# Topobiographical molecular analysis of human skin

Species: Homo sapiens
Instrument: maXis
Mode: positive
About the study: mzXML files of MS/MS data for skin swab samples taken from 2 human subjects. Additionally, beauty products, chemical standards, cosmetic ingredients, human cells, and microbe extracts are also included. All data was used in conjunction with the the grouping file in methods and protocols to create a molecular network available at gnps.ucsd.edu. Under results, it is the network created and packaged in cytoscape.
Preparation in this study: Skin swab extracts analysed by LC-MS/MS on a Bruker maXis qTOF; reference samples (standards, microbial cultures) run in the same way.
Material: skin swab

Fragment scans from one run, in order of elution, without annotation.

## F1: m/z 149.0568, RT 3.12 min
(149.059, 100)
(105.033, 40)
(106.036, 4)
(107.042, 2)
(107.083, 1)
(131.979, 1)
(147.083, 1)

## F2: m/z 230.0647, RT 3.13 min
(149.059, 100)
(211.096, 60)
(230.067, 32)
(105.033, 28)
(212.099, 20)
(150.063, 17)
(106.036, 8)
(160.990, 6)
(171.099, 5)
(192.147, 5)

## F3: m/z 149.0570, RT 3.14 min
(149.060, 100)
(105.034, 39)
(106.036, 4)
(147.016, 2)
(147.119, 2)
(83.927, 1)
(123.010, 1)

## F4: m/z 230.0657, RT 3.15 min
(149.059, 100)
(211.095, 75)
(105.033, 46)
(150.062, 19)
(212.099, 9)
(169.081, 5)
(160.993, 5)
(193.122, 4)
(186.955, 4)
(146.055, 4)

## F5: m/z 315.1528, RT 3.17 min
(149.059, 100)
(107.049, 91)
(133.064, 45)
(105.034, 28)
(279.135, 18)
(108.053, 15)
(105.068, 14)
(150.061, 11)
(91.054, 9)
(191.105, 9)

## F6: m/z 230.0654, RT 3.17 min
(149.059, 100)
(211.095, 67)
(105.033, 37)
(230.068, 29)
(212.099, 21)
(150.063, 18)
(213.106, 8)
(106.036, 7)
(197.017, 5)
(211.125, 5)

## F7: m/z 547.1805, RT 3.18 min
(337.103, 100)
(181.047, 22)
(338.106, 20)
(233.075, 14)
(335.178, 10)
(125.056, 6)
(547.183, 6)
(343.099, 5)
(339.111, 5)
(183.056, 5)

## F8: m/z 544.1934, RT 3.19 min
(337.103, 100)
(181.049, 66)
(343.103, 19)
(182.056, 17)
(233.078, 17)
(199.058, 13)
(338.106, 12)
(153.051, 10)
(337.160, 10)
(498.495, 9)

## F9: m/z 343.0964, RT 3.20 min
(163.075, 100)
(105.033, 41)
(181.048, 23)
(164.079, 16)
(325.094, 9)
(137.060, 8)
(249.091, 7)
(132.102, 7)
(209.172, 7)
(329.195, 6)

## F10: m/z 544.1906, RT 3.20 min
(181.049, 100)
(337.103, 83)
(343.102, 30)
(233.077, 21)
(125.059, 16)
(185.083, 14)
(182.053, 13)
(325.096, 10)
(344.104, 10)
(153.053, 10)

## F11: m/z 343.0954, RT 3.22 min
(163.075, 100)
(105.033, 31)
(181.047, 23)
(164.078, 14)
(283.023, 6)
(149.057, 5)
(137.058, 4)
(182.052, 4)
(285.024, 4)
(311.185, 4)

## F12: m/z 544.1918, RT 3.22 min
(337.104, 100)
(181.049, 87)
(343.102, 44)
(185.080, 27)
(325.090, 17)
(338.106, 17)
(153.055, 15)
(110.035, 11)
(233.076, 9)
(243.115, 9)

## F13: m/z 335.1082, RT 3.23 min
(230.069, 100)
(105.032, 14)
(149.059, 12)
(145.019, 11)
(150.063, 11)
(207.054, 9)
(299.146, 8)
(333.165, 6)
(298.206, 6)
(160.991, 6)

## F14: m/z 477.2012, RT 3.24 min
(297.148, 100)
(279.137, 59)
(233.077, 28)
(267.158, 21)
(298.150, 21)
(237.090, 16)
(280.140, 16)
(195.081, 15)
(211.074, 13)
(265.136, 13)

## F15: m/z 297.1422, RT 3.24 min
(279.138, 100)
(237.089, 65)
(257.249, 57)
(211.075, 40)
(199.075, 34)
(280.142, 33)
(223.074, 24)
(295.150, 23)
(191.085, 22)
(219.079, 22)

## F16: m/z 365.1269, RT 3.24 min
(251.126, 100)
(309.165, 100)
(173.132, 76)
(167.064, 68)
(354.178, 64)
(143.106, 54)
(157.068, 50)
(145.101, 48)
(177.054, 48)
(291.147, 48)

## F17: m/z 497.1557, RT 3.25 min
(151.038, 100)
(185.079, 39)
(313.090, 30)
(169.049, 17)
(295.079, 14)
(152.042, 8)
(275.091, 6)
(314.095, 5)
(279.134, 5)
(186.081, 5)

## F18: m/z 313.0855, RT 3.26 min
(149.059, 100)
(105.035, 50)
(151.039, 19)
(295.078, 19)
(189.131, 14)
(225.110, 13)
(279.136, 12)
(150.064, 11)
(102.978, 9)
(200.004, 9)

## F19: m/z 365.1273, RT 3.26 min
(251.124, 100)
(363.178, 51)
(349.203, 44)
(309.169, 43)
(291.154, 39)
(309.207, 39)
(345.155, 38)
(195.102, 37)
(328.219, 34)
(244.104, 33)

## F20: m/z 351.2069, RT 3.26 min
(349.194, 100)
(349.154, 38)
(313.082, 30)
(315.217, 30)
(332.729, 30)
(209.063, 27)
(211.129, 26)
(215.058, 26)
(333.135, 26)
(105.073, 24)

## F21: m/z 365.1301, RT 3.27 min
(365.135, 100)
(251.125, 11)
(363.210, 4)
(293.133, 3)
(363.141, 3)
(214.094, 3)
(310.176, 3)
(363.176, 3)
(265.033, 3)
(203.798, 3)

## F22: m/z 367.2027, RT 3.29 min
(365.134, 100)
(367.208, 38)
(251.125, 18)
(365.192, 8)
(309.165, 7)
(310.170, 4)
(233.108, 3)
(349.201, 3)
(243.099, 3)
(291.156, 3)

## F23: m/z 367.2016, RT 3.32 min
(365.135, 100)
(365.191, 13)
(251.126, 12)
(309.168, 5)
(195.097, 4)
(243.101, 3)
(252.130, 3)
(291.152, 3)
(265.137, 3)
(293.141, 3)

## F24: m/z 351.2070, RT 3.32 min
(349.161, 100)
(349.201, 79)
(235.091, 66)
(333.204, 47)
(293.137, 42)
(196.109, 38)
(271.120, 38)
(155.034, 36)
(209.065, 36)
(241.048, 33)

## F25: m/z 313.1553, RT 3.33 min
(149.060, 100)
(105.033, 36)
(279.137, 35)
(211.076, 32)
(225.091, 16)
(127.075, 15)
(215.041, 14)
(297.151, 12)
(203.146, 12)
(207.138, 11)

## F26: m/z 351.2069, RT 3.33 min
(307.139, 100)
(235.092, 67)
(293.132, 59)
(349.196, 52)
(349.156, 37)
(183.105, 35)
(294.141, 29)
(308.143, 27)
(173.048, 27)
(201.071, 25)

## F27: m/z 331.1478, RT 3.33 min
(149.059, 100)
(287.127, 31)
(307.138, 27)
(105.033, 21)
(151.076, 18)
(150.063, 17)
(277.176, 17)
(122.037, 15)
(275.166, 15)
(189.090, 14)

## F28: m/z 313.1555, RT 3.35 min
(149.059, 100)
(279.137, 77)
(105.034, 34)
(211.075, 24)
(297.151, 12)
(150.061, 11)
(311.177, 9)
(175.154, 8)
(241.092, 7)
(212.083, 7)

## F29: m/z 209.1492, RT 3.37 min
(149.058, 100)
(209.151, 84)
(105.033, 77)
(165.126, 59)
(119.087, 31)
(151.111, 26)
(150.063, 26)
(133.098, 25)
(153.089, 25)
(135.079, 23)

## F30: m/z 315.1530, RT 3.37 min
(149.059, 100)
(279.136, 69)
(313.159, 62)
(211.073, 29)
(105.032, 21)
(107.048, 20)
(225.086, 18)
(293.151, 8)
(147.081, 8)
(201.108, 8)

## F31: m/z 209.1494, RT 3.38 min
(149.059, 100)
(165.128, 45)
(105.032, 44)
(209.152, 30)
(153.089, 19)
(207.095, 16)
(191.058, 15)
(166.128, 14)
(191.143, 13)
(133.103, 12)

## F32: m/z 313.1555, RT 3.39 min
(149.059, 100)
(105.034, 28)
(237.085, 13)
(143.110, 10)
(107.048, 9)
(150.064, 9)
(235.161, 9)
(189.107, 8)
(211.078, 8)
(292.159, 8)

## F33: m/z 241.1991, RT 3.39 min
(241.203, 100)
(207.137, 18)
(239.123, 18)
(163.075, 18)
(225.147, 16)
(239.160, 15)
(145.101, 14)
(223.089, 13)
(95.086, 12)
(183.103, 12)

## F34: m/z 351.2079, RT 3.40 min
(351.212, 100)
(307.144, 29)
(349.199, 21)
(235.086, 13)
(293.141, 11)
(331.215, 11)
(333.210, 9)
(218.139, 9)
(181.042, 8)
(277.111, 8)

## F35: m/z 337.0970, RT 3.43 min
(335.183, 100)
(279.119, 38)
(297.036, 37)
(156.113, 29)
(141.025, 28)
(197.026, 27)
(220.114, 27)
(259.105, 27)
(243.143, 26)
(303.205, 25)

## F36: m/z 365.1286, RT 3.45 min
(363.179, 100)
(363.214, 77)
(218.078, 50)
(183.129, 44)
(311.187, 44)
(227.082, 42)
(231.109, 41)
(303.198, 41)
(115.988, 39)
(147.114, 39)

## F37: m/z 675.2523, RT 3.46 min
(151.038, 100)
(313.091, 60)
(365.137, 36)
(327.158, 19)
(337.102, 16)
(314.094, 15)
(335.177, 14)
(141.056, 12)
(328.165, 12)
(137.059, 12)

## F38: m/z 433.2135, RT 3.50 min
(307.167, 100)
(107.048, 75)
(131.049, 43)
(349.180, 43)
(361.178, 36)
(213.132, 26)
(143.082, 25)
(145.065, 23)
(308.174, 23)
(379.245, 22)

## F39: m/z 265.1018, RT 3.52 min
(205.086, 100)
(173.059, 82)
(190.062, 48)
(217.085, 44)
(115.052, 29)
(206.088, 19)
(116.063, 19)
(156.056, 18)
(127.056, 16)
(203.069, 15)

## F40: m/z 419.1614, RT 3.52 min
(205.084, 100)
(235.096, 58)
(217.085, 52)
(167.069, 50)
(190.062, 45)
(401.156, 44)
(265.107, 32)
(247.096, 27)
(331.110, 26)
(383.147, 24)

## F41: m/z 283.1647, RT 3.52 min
(107.048, 100)
(189.129, 22)
(249.116, 17)
(283.167, 17)
(210.032, 11)
(211.076, 11)
(121.066, 10)
(129.065, 9)
(132.059, 9)
(95.050, 9)

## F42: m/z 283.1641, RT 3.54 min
(107.048, 100)
(283.164, 26)
(189.127, 21)
(108.053, 19)
(281.135, 12)
(119.083, 9)
(201.046, 9)
(247.084, 8)
(190.125, 8)
(133.067, 7)

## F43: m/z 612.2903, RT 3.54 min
(283.168, 100)
(307.168, 72)
(107.048, 46)
(284.169, 36)
(133.048, 30)
(295.100, 26)
(361.182, 23)
(150.076, 23)
(189.130, 18)
(301.178, 18)

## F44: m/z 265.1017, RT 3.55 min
(205.085, 100)
(173.059, 80)
(217.085, 44)
(174.062, 31)
(115.052, 30)
(263.122, 23)
(190.062, 22)
(145.063, 22)
(147.041, 19)
(203.071, 19)

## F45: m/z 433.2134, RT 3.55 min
(307.170, 100)
(131.048, 32)
(107.048, 27)
(350.182, 25)
(308.167, 23)
(349.183, 22)
(235.099, 19)
(361.172, 18)
(187.111, 18)
(189.131, 17)

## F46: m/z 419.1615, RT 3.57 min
(205.085, 100)
(235.095, 37)
(217.086, 35)
(330.108, 26)
(167.070, 26)
(383.146, 26)
(265.108, 25)
(190.061, 22)
(145.064, 18)
(173.059, 15)

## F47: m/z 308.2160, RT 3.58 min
(308.220, 100)
(122.060, 12)
(145.097, 8)
(245.122, 7)
(192.140, 7)
(94.067, 6)
(107.090, 6)
(184.072, 5)
(95.051, 5)
(106.077, 5)

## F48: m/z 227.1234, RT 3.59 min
(227.127, 100)
(163.111, 64)
(209.116, 39)
(149.059, 39)
(135.117, 38)
(181.122, 38)
(164.116, 26)
(145.100, 22)
(210.121, 22)
(145.930, 19)

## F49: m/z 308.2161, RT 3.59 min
(122.060, 100)
(136.075, 49)
(192.137, 39)
(139.071, 34)
(273.149, 28)
(176.107, 27)
(291.192, 27)
(306.146, 26)
(290.208, 25)
(262.064, 25)

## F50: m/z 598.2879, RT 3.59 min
(598.297, 100)
(184.073, 59)
(596.348, 10)
(124.997, 10)
(399.132, 10)
(341.135, 8)
(595.263, 7)
(595.341, 7)
(143.055, 7)
(167.078, 7)

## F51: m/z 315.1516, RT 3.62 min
(149.059, 100)
(107.049, 19)
(105.032, 17)
(150.062, 16)
(133.067, 15)
(209.116, 10)
(191.107, 10)
(227.127, 10)
(297.167, 8)
(106.871, 7)

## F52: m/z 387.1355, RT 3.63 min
(337.106, 100)
(369.135, 60)
(319.096, 50)
(351.121, 48)
(305.076, 34)
(339.124, 31)
(357.132, 29)
(205.064, 27)
(351.218, 27)
(308.100, 24)

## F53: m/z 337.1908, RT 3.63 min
(335.184, 100)
(121.064, 60)
(181.087, 38)
(251.059, 31)
(254.057, 31)
(292.137, 31)
(293.170, 30)
(208.115, 29)
(250.115, 29)
(209.114, 28)

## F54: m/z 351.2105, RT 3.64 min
(351.214, 100)
(349.197, 38)
(349.159, 13)
(223.169, 8)
(151.087, 7)
(169.085, 7)
(269.052, 7)
(288.093, 7)
(295.206, 7)
(162.053, 7)

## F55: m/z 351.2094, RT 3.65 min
(351.214, 100)
(349.196, 35)
(121.066, 7)
(349.163, 7)
(123.040, 7)
(333.195, 6)
(245.009, 6)
(317.144, 6)
(181.098, 5)
(306.176, 5)

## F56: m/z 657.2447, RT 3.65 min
(181.050, 100)
(343.102, 40)
(149.096, 21)
(415.146, 16)
(416.138, 15)
(405.009, 14)
(322.139, 13)
(225.124, 12)
(594.344, 12)
(217.087, 11)

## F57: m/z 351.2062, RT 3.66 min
(349.197, 100)
(349.162, 26)
(291.157, 19)
(195.140, 18)
(124.050, 16)
(333.206, 15)
(332.189, 14)
(152.104, 13)
(237.077, 13)
(260.089, 13)

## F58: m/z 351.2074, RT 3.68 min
(349.197, 100)
(349.164, 43)
(193.121, 15)
(315.190, 14)
(332.189, 14)
(211.132, 13)
(123.048, 13)
(209.114, 13)
(184.077, 13)
(187.084, 13)

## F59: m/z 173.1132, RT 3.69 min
(155.106, 100)
(137.095, 42)
(95.083, 24)
(156.106, 23)
(109.100, 20)
(119.084, 16)
(127.111, 9)
(110.104, 9)
(138.098, 9)
(120.086, 7)

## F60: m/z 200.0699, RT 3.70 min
(155.015, 100)
(91.053, 42)
(200.073, 33)
(92.057, 12)
(156.018, 11)
(109.064, 6)
(162.033, 5)
(179.001, 5)
(157.010, 5)
(155.108, 5)
